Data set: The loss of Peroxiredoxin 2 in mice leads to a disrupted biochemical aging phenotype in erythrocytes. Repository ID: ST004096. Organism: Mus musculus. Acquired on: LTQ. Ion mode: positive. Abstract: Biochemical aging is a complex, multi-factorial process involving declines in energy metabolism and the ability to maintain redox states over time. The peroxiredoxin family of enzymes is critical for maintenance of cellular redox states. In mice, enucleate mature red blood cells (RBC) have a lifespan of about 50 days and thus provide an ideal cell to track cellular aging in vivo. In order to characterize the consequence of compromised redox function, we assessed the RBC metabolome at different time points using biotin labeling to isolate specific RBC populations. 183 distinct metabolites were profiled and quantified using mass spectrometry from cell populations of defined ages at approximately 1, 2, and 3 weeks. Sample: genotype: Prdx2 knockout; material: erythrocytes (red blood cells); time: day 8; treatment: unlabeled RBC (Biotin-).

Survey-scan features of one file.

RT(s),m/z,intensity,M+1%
381,314.0,2.4e4,-
381,262.1,2.3e4,-
381,244.1,2.2e4,-
381,258.1,2.0e4,-
381,366.2,1.8e4,-
381,248.1,1.7e4,-
381,380.0,9.9e3,-
382,526.2,2.5e4,-
382,805.3,2.4e4,-
382,295.0,4.2e4,-
382,193.2,3.9e4,-
382,409.2,2.9e4,-
382,363.9,2.9e4,-
382,233.1,2.6e4,-
382,363.2,1.6e4,-
382,237.1,1.6e4,-
382,353.1,1.3e4,-
382,374.3,1.3e4,-
382,378.0,8.7e3,-
383,375.3,3.1e4,-
383,309.0,2.7e4,-
383,222.0,2.4e4,-
383,215.1,2.2e4,-
383,158.2,2.2e4,-
383,259.2,2.1e4,-
383,287.1,2.0e4,-
383,478.5,6.7e3,-
383,220.0,2.5e4,-
383,131.2,2.0e4,-
383,359.1,1.1e4,-
383,800.7,9.8e3,-
383,350.4,7.0e3,-
383,482.8,1.8e4,-
383,265.1,1.6e4,-
383,317.1,1.3e4,-
383,373.3,1.2e4,-
383,389.4,1.2e4,-
383,468.9,1.1e4,-
384,170.1,4.6e4,-
384,127.2,3.4e4,-
384,299.1,3.1e4,-
384,144.2,1.6e4,-
384,432.9,1.4e4,-
384,445.1,1.3e4,-
384,445.9,8.1e3,-
384,412.4,1.8e4,-
384,346.0,1.1e4,-
384,387.4,9.6e3,-
385,411.1,3.6e4,-
385,376.3,1.8e4,-
385,433.8,7.4e3,-
385,368.5,3.1e4,-
385,438.5,1.1e4,-
385,377.4,1.0e4,-
385,428.0,7.7e3,-
385,116.2,2.0e4,-
385,128.2,1.5e4,-
385,388.4,1.1e4,-
385,343.1,8.0e3,-
385,111.2,6.8e3,-
386,126.2,2.3e4,-
386,310.0,1.8e4,-
386,400.3,1.6e4,-
386,122.2,1.1e4,-
386,366.6,8.4e3,-
386,467.6,8.1e3,-
386,592.8,6.8e3,-
386,123.1,4.7e4,-
386,156.1,2.6e4,-
386,350.0,8.1e3,-
387,145.1,2.9e4,-
387,370.3,2.8e4,-
387,351.8,1.1e4,-
387,328.9,1.0e4,-
387,423.8,7.0e3,-
387,390.4,1.5e4,-
387,319.1,8.9e3,-
387,211.0,3.2e4,-
387,329.3,1.5e4,-
388,340.6,1.3e4,-
388,413.0,8.0e3,-
388,132.2,1.7e4,-
388,339.9,9.7e3,-
388,362.1,8.9e3,-
389,361.5,7.0e3,-
389,332.0,6.8e3,-
389,148.2,4.0e4,-
389,259.9,3.2e4,-
390,405.8,7.9e3,-
390,373.7,7.5e3,-
390,322.2,7.0e3,-
390,606.9,1.1e4,-
390,294.1,1.0e4,-
391,413.4,6.7e3,-
391,377.2,6.6e3,-
392,374.2,7.0e3,-
393,411.5,2.4e4,39
394,138.2,1.9e4,-
394,409.0,8.2e3,-
394,347.9,8.0e3,-
396,311.1,7.7e3,-
397,330.9,7.0e3,-
398,394.4,4.5e4,-
399,409.9,9.2e3,-
403,195.2,4.2e4,-
406,336.3,7.0e3,-
416,336.3,6.5e3,-
417,411.0,6.9e3,-
419,411.5,6.7e3,42
421,295.1,8.4e3,-
433,130.2,5.2e4,-
433,127.2,5.0e4,-
433,115.1,5.0e4,-
433,104.1,4.9e4,-
433,146.1,3.9e4,-
433,128.2,3.4e4,-
433,117.1,3.0e4,-
433,144.2,2.9e4,-
433,113.1,2.8e4,-
433,116.1,2.5e4,-
433,132.2,2.3e4,-
433,118.1,2.1e4,-
433,106.1,2.0e4,-
433,177.2,1.7e4,-
433,142.2,1.6e4,-
433,112.1,1.5e4,-
433,110.2,1.3e4,-
433,111.2,1.3e4,-
433,99.4,8.5e3,-
433,249.1,7.1e3,-
433,270.1,7.1e3,-
433,266.0,7.0e3,-
434,295.2,6.7e3,-
438,336.5,1.1e4,-
441,131.1,5.2e4,-
441,130.1,4.0e4,-
441,142.2,1.5e4,-
441,110.2,1.0e4,-
441,112.2,9.6e3,-
446,411.3,1.0e4,-
